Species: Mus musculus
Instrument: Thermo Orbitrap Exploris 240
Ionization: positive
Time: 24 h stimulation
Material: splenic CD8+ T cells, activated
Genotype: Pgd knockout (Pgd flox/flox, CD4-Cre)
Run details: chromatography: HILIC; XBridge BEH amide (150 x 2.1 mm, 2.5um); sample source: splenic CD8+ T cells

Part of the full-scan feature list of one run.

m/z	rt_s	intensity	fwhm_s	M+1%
497.968	948	9.6e6	19	-
567.990	948	7.2e6	15	34
562.931	948	7.0e6	26	-
784.979	948	6.9e6	17	19
579.971	948	6.8e6	16	10
480.928	948	6.5e6	30	-
468.947	948	5.6e6	24	-
726.937	948	4.8e6	20	11
608.992	948	4.5e6	14	13
632.953	948	4.2e6	19	39
843.021	948	4.0e6	15	22
427.945	948	3.2e6	25	5
649.993	948	3.0e6	14	13
521.929	948	3.0e6	26	-
603.932	948	3.0e6	22	9
527.490	948	2.5e6	15	34
498.469	948	2.5e6	19	-
539.470	948	2.3e6	18	7
472.998	948	2.2e6	26	-
743.977	948	2.2e6	15	16
755.958	948	2.1e6	16	47
690.995	948	2.1e6	14	46
444.985	948	1.8e6	17	-
592.452	948	1.6e6	19	-
609.493	948	1.4e6	14	42
731.997	948	1.4e6	13	48
837.961	948	1.3e6	15	-
457.468	948	1.2e6	18	-
650.494	948	1.1e6	15	-
715.457	948	1.1e6	19	-
660.965	948	1.1e6	24	-
779.919	948	1.1e6	20	22
604.433	948	9.6e5	23	-
772.998	948	9.3e5	13	48
638.013	948	8.9e5	11	39
820.921	948	8.8e5	20	53
768.439	948	7.5e5	19	-
526.989	949	9.2e6	15	9
761.018	949	7.5e6	16	19
644.934	949	7.2e6	24	12
